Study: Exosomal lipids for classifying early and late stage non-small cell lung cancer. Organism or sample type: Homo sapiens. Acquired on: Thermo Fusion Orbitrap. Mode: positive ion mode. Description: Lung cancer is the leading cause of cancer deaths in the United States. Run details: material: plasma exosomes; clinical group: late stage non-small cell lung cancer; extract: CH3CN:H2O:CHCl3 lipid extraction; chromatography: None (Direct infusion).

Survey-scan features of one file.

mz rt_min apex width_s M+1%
577.744 1.05 2.9e4 38 -
762.819 1.23 2.8e4 140 -
734.823 1.23 2.6e4 49 -
561.874 1.32 2.8e4 59 -
354.337 1.41 5.1e5 27 -
786.601 1.41 4.6e5 264 -
900.802 1.41 3.6e5 146 -
376.319 1.41 3.4e5 22 -
784.585 1.41 1.8e5 38 -
352.321 1.41 1.3e5 22 -
812.616 1.41 6.3e4 65 -
374.303 1.41 5.4e4 32 -
787.669 1.41 3.8e4 70 -
440.410 1.41 3.0e4 86 -
445.288 1.41 3.0e4 49 -
804.844 1.41 2.8e4 59 -
322.319 1.41 2.8e4 108 -
299.314 1.41 2.8e4 65 -
250.178 1.41 2.6e4 70 -
282.279 1.41 2.3e4 54 -
447.904 1.59 2.8e4 59 -
1595.964 1.68 4.9e4 38 -
646.124 1.68 3.3e4 102 -
692.480 1.68 2.9e4 65 -
881.757 1.77 8.9e4 75 -
606.435 1.77 3.8e4 54 -
217.195 1.77 2.9e4 49 -
1595.788 2.04 5.1e4 49 -
386.326 2.04 3.0e4 49 -
197.154 2.04 2.9e4 59 -
702.413 2.04 2.4e4 54 -
465.218 2.22 3.1e4 75 -
606.770 2.22 2.5e4 32 -
1595.827 2.31 4.1e4 43 -
1210.813 2.31 2.5e4 70 -
577.744 2.39 3.1e4 38 -
1595.408 2.48 5.2e4 32 -
558.348 2.48 2.9e4 32 -
455.313 2.48 2.5e4 38 -
242.284 2.48 2.4e4 65 -
744.510 2.57 3.3e4 22 -
631.114 2.57 2.7e4 108 -
881.756 2.66 7.9e4 38 -
784.585 2.75 1.5e5 43 -
616.439 2.75 4.7e4 75 -
974.813 2.84 3.3e4 108 -
294.240 2.84 3.0e4 38 -
256.263 2.84 2.8e4 86 -
799.830 2.93 2.7e4 59 -
625.236 3.02 3.2e4 59 -
605.585 3.11 3.1e4 54 -
284.258 3.11 3.0e4 92 -
874.786 3.20 3.3e5 54 -
853.726 3.20 3.3e4 167 -
532.411 3.20 2.4e4 43 -
784.585 3.29 1.7e5 32 -
881.757 3.29 8.8e4 129 -
310.201 3.29 3.8e4 48 -
616.816 3.29 2.8e4 59 -
847.758 3.47 3.6e4 199 -
630.804 3.56 3.0e4 54 -
807.573 3.56 2.8e4 32 -
431.917 3.65 4.3e4 183 -
676.864 3.74 8.7e4 259 -
404.915 3.74 4.1e4 92 -
447.904 3.74 4.0e4 59 -
611.767 3.74 3.3e4 54 -
765.837 3.83 4.5e4 81 -
974.813 3.83 3.6e4 54 -
242.248 3.83 3.2e4 65 -
354.337 3.92 7.9e4 118 -
900.801 4.01 3.1e5 48 -
784.585 4.01 1.8e5 70 -
906.710 4.01 1.5e5 92 -
558.349 4.01 4.5e4 97 -
486.327 4.01 3.1e4 65 -
776.599 4.10 4.1e4 54 -
777.123 4.19 3.3e4 205 -
569.385 4.19 3.0e4 75 -
608.877 4.28 1.6e5 253 -
906.826 4.28 4.9e4 54 -
282.191 4.28 4.8e4 194 -
372.231 4.28 4.1e4 65 -
274.274 4.28 4.0e4 156 -
1594.909 4.37 5.8e4 54 -
452.278 4.37 4.9e4 70 -
229.272 4.37 4.5e4 216 -
934.741 4.37 3.8e4 43 -
414.321 4.37 3.8e4 54 -
737.546 4.46 1.3e5 92 -
186.222 4.46 1.1e5 183 -
656.458 4.46 6.1e4 146 -
744.510 4.46 6.0e4 129 -
333.319 4.46 4.8e4 81 -
568.406 4.46 4.5e4 102 -
530.354 4.46 4.2e4 92 -
628.383 4.46 4.1e4 43 -
702.413 4.46 4.0e4 86 -
442.301 4.46 3.9e4 226 -
813.620 4.46 3.5e4 59 -
244.263 4.55 3.1e6 140 16
304.285 4.55 5.4e5 135 -
289.293 4.55 4.7e5 178 -
256.175 4.55 2.6e5 140 -
565.362 4.55 1.4e5 129 -
299.162 4.55 1.2e5 102 -
1000.788 4.55 9.9e4 135 -
386.238 4.55 9.0e4 92 -
605.357 4.55 8.4e4 75 -
862.684 4.55 6.7e4 129 -
788.537 4.55 5.4e4 97 -
284.331 4.55 4.4e4 54 -
586.380 4.55 4.3e4 38 -
871.758 4.55 4.0e4 65 -
173.450 4.64 1.1e5 92 -
540.330 4.64 5.9e4 119 -
584.357 4.64 5.6e4 178 -
284.258 4.64 4.5e4 75 -
573.161 4.73 6.3e4 43 -
328.205 4.73 5.6e4 129 -
316.321 4.82 7.7e5 140 -
608.385 4.82 2.4e5 135 -
784.585 4.82 2.0e5 32 -
273.298 4.82 1.9e5 151 -
271.274 4.82 1.4e5 178 -
520.421 4.82 1.2e5 86 -
299.306 4.82 7.5e4 97 -
597.449 4.82 6.3e4 113 -
399.246 4.82 4.8e4 70 -
696.438 4.82 4.8e4 97 -
240.152 4.82 4.7e4 70 -
764.574 4.82 4.4e4 48 -
470.332 4.82 3.5e4 86 -
553.459 4.91 6.9e4 129 -
606.370 4.91 6.4e4 145 -
294.240 4.91 6.3e4 75 -
437.186 4.91 6.2e4 65 -
641.149 4.91 5.7e4 216 -
697.849 4.91 5.1e4 54 -
666.836 4.91 4.4e4 32 -
540.889 5.00 1.3e5 237 -
472.902 5.00 1.0e5 70 -
682.806 5.00 4.9e4 32 -
546.831 5.00 4.8e4 32 -
236.173 5.09 1.6e5 81 -
692.480 5.09 8.4e4 38 -
907.713 5.09 8.0e4 102 -
700.484 5.09 7.2e4 102 -
223.169 5.09 6.1e4 92 -
462.291 5.09 5.8e4 54 -
612.432 5.09 5.7e4 108 -
300.217 5.09 5.6e4 75 -
354.300 5.09 4.6e4 38 -
189.164 5.09 4.5e4 32 -
219.174 5.18 3.5e6 70 14
193.122 5.18 2.9e6 54 11
288.290 5.18 2.6e6 199 -
195.102 5.18 2.5e6 118 10
221.154 5.18 1.8e6 48 -
432.280 5.18 1.7e6 92 16
388.254 5.18 1.7e6 92 15
476.307 5.18 1.3e6 97 18
344.228 5.18 1.2e6 92 13
272.295 5.18 1.1e6 135 -
209.117 5.18 7.5e5 59 12
520.333 5.18 7.4e5 118 31
300.202 5.18 6.4e5 97 13
564.359 5.18 5.2e5 129 -
530.465 5.18 5.0e5 65 -
327.201 5.18 4.5e5 92 -
239.149 5.18 4.4e5 97 -
874.786 5.18 4.3e5 86 -
548.504 5.18 3.8e5 59 32
560.328 5.18 3.5e5 97 -
228.269 5.18 3.3e5 178 -
516.302 5.18 3.1e5 92 27
472.275 5.18 3.0e5 86 18
371.228 5.18 3.0e5 92 -
604.354 5.18 2.9e5 92 -
161.096 5.18 2.8e5 70 -
736.543 5.18 2.5e5 92 -
237.149 5.18 2.5e5 48 -
332.316 5.18 2.3e5 140 -
569.454 5.18 2.1e5 97 49
267.159 5.18 1.9e5 48 -
564.499 5.18 1.9e5 75 34
303.193 5.18 1.9e5 54 -
277.180 5.18 1.8e5 92 -
648.380 5.18 1.8e5 129 33
241.143 5.18 1.8e5 65 -
207.174 5.18 1.8e5 81 -
200.237 5.18 1.8e5 124 -
272.258 5.18 1.7e5 92 -
217.084 5.18 1.7e5 118 -
269.138 5.18 1.5e5 48 -
606.546 5.18 1.5e5 65 36
253.180 5.18 1.5e5 65 -
317.324 5.18 1.3e5 140 -
265.180 5.18 1.3e5 54 -
267.195 5.18 1.3e5 59 -
285.170 5.18 1.3e5 59 -
291.195 5.18 1.3e5 59 -
233.154 5.18 1.3e5 48 -
415.254 5.18 1.2e5 108 -
253.143 5.18 1.2e5 59 -
281.211 5.18 1.2e5 38 -
608.473 5.18 1.2e5 86 35
652.500 5.18 1.2e5 65 -
209.154 5.18 1.2e5 92 -
369.384 5.18 1.2e5 86 -
275.162 5.18 1.1e5 54 -
255.123 5.18 1.1e5 43 -
430.265 5.18 1.1e5 97 -
302.269 5.18 1.1e5 135 -
225.148 5.18 1.0e5 92 -
518.317 5.18 1.0e5 118 -
474.291 5.18 1.0e5 113 -
223.096 5.18 1.0e5 75 -
300.290 5.18 1.0e5 108 -
325.201 5.18 1.0e5 48 -
692.406 5.18 1.0e5 129 -
305.288 5.18 9.9e4 156 -
411.431 5.18 9.8e4 97 -
297.206 5.18 9.5e4 27 -
652.412 5.18 9.4e4 108 -
505.425 5.18 9.3e4 65 -
696.526 5.18 9.3e4 65 -
474.402 5.18 9.3e4 65 -
207.138 5.18 9.2e4 54 -
180.138 5.18 9.1e4 54 -
263.164 5.18 9.0e4 32 -
203.143 5.18 9.0e4 54 -
256.300 5.18 8.5e4 172 -
328.248 5.18 8.5e4 38 -
258.170 5.18 8.2e4 86 -
250.188 5.18 8.0e4 54 -
249.110 5.18 7.9e4 65 -
205.159 5.18 7.6e4 92 -
582.458 5.18 7.5e4 92 -
207.102 5.18 7.4e4 65 -
237.185 5.18 7.1e4 81 -
580.494 5.18 7.0e4 70 -
609.389 5.18 6.9e4 102 -
203.107 5.18 6.7e4 135 -
180.110 5.18 6.7e4 59 -
459.280 5.18 6.7e4 118 -
181.122 5.18 6.5e4 70 -
491.410 5.18 6.5e4 75 -
256.263 5.18 6.4e4 102 -
199.133 5.18 6.3e4 108 -
740.552 5.18 6.3e4 59 -
228.232 5.18 6.0e4 162 -
750.559 5.18 5.9e4 27 -
340.285 5.18 5.9e4 38 -
494.405 5.18 5.8e4 97 -
551.444 5.18 5.8e4 32 -
201.089 5.18 5.7e4 22 -
283.263 5.18 5.5e4 81 -
393.297 5.18 5.5e4 102 -
263.201 5.18 5.5e4 27 -
309.279 5.18 5.5e4 81 -
367.196 5.18 5.4e4 75 -
578.338 5.18 5.3e4 48 -
446.123 5.18 5.2e4 38 -
566.463 5.18 5.2e4 70 -
259.167 5.18 5.1e4 43 -
503.410 5.18 5.0e4 59 -
244.154 5.18 4.9e4 38 -
342.212 5.18 4.7e4 48 -
592.494 5.18 4.7e4 97 -
312.253 5.18 4.7e4 38 -
1594.621 5.27 7.8e4 44 -
202.072 5.55 3.2e2 47 -
203.085 5.64 1.5e5 35 -
202.076 5.64 2.1e3 41 19
202.048 5.64 4.3e2 41 -
202.078 5.74 5.3e5 35 17
1594.447 5.74 1.3e3 41 -
200.062 5.74 9.2e2 23 -
205.088 5.74 6.3e2 53 -
462.290 5.74 5.8e2 41 -
201.077 5.74 3.1e2 53 -
201.070 5.84 2.3e3 47 17
216.076 5.84 3.8e2 41 -
201.065 5.84 3.5e2 47 -
202.078 5.94 5.3e5 23 18
204.093 5.94 6.7e3 41 -
214.065 5.94 9.5e2 53 -
190.065 5.94 8.8e2 53 -
190.073 5.94 7.5e2 53 -
192.093 6.04 8.6e2 53 -
1220.636 6.04 6.2e2 47 -
462.254 6.04 4.4e2 47 -
201.646 6.04 2.9e2 53 -
202.078 6.13 5.4e5 23 18
203.085 6.13 1.4e5 29 -
218.073 6.13 4.3e2 47 -
193.101 6.13 4.0e2 47 -
202.080 6.23 2.3e3 23 -
902.815 6.52 1.8e5 17 -
590.426 6.61 2.4e6 27 34
634.453 6.61 2.4e6 27 35
678.479 6.61 2.3e6 27 36
546.400 6.61 2.0e6 27 31
722.505 6.61 1.9e6 27 40
353.136 6.61 1.5e6 27 20
766.531 6.61 1.4e6 27 39
502.374 6.61 1.4e6 27 29
371.147 6.61 7.5e5 27 20
458.348 6.61 7.5e5 27 26
810.557 6.61 6.2e5 27 42
402.228 6.61 6.1e5 22 21
384.217 6.61 5.0e5 22 22
683.283 6.61 4.0e5 27 36
594.161 6.61 3.5e5 22 34
665.272 6.61 3.4e5 27 38
436.309 6.61 3.4e5 33 38
458.322 6.61 3.0e5 27 43
854.584 6.61 2.8e5 33 55
732.374 6.61 2.8e5 27 46
414.296 6.61 2.2e5 33 51
480.335 6.61 2.1e5 27 60
427.378 6.61 2.0e5 27 31
444.405 6.61 2.0e5 27 26
692.494 6.61 1.7e5 27 36
449.360 6.61 1.7e5 27 -
648.468 6.61 1.6e5 27 42
414.321 6.61 1.6e5 33 -
389.113 6.61 1.6e5 27 -
714.364 6.61 1.5e5 27 39
604.442 6.61 1.5e5 27 35
736.521 6.61 1.5e5 33 29
560.416 6.61 1.4e5 27 27
348.181 6.61 1.2e5 27 -
660.317 6.61 1.2e5 22 -
216.923 6.61 1.2e5 43 -
898.610 6.61 1.2e5 33 73
906.259 6.61 1.1e5 27 -
524.361 6.61 9.8e4 22 -
418.222 6.61 9.3e4 27 -
609.246 6.61 9.1e4 27 -
366.191 6.61 9.0e4 22 -
415.198 6.61 9.0e4 22 -
516.390 6.61 8.8e4 27 -
980.278 6.61 8.7e4 27 -
600.468 6.61 8.7e4 33 -
726.573 6.61 8.6e4 27 -
780.547 6.61 8.6e4 33 44
750.341 6.61 8.6e4 27 -
546.831 6.61 8.4e4 38 -
682.547 6.61 8.4e4 33 -
556.442 6.61 8.3e4 27 -
457.219 6.61 7.6e4 22 -
770.599 6.61 7.5e4 27 -
609.376 6.61 7.4e4 33 -
1054.297 6.61 7.4e4 33 -
644.494 6.61 7.3e4 33 -
638.520 6.61 6.5e4 27 -
604.566 6.61 6.5e4 178 -
701.293 6.61 6.4e4 27 -
548.828 6.61 6.2e4 32 -
594.494 6.61 6.0e4 22 -
512.416 6.61 5.9e4 27 -
814.625 6.61 5.5e4 33 -
420.194 6.61 5.5e4 22 -
550.511 6.61 5.4e4 221 -
478.844 6.61 5.3e4 38 -
824.573 6.61 5.3e4 27 -
414.270 6.61 5.3e4 32 -
942.636 6.61 5.1e4 22 -
472.363 6.61 5.1e4 22 -
410.856 6.61 4.7e4 38 -
475.415 6.61 4.7e4 216 -
533.341 6.61 4.1e4 27 -
489.314 6.61 4.0e4 108 -
696.526 6.61 3.9e4 60 -
672.526 6.61 3.8e4 33 -
445.288 6.61 3.5e4 38 -
900.801 6.70 2.4e5 38 -
1594.697 6.70 5.3e4 44 -
217.107 6.70 5.3e4 22 -
529.374 6.70 3.8e4 22 -
328.205 6.70 3.5e4 81 -
467.301 6.70 3.1e4 92 -
874.786 6.79 3.3e5 44 -
686.418 6.79 5.6e4 108 -
1594.553 6.79 3.7e4 66 -
784.585 6.88 1.5e5 38 -
669.441 6.88 8.6e4 124 -
1594.676 6.88 4.2e4 44 -
470.332 6.88 3.5e4 108 -
271.154 6.88 2.6e4 22 -
338.342 6.97 4.2e6 54 -
1594.765 6.97 4.1e4 49 -
277.216 6.97 3.5e4 97 -
310.201 6.97 3.2e4 43 -
696.577 6.97 3.1e4 189 -
647.574 6.97 2.4e4 22 -
257.247 7.06 2.8e4 32 -
217.107 7.15 5.5e4 86 -
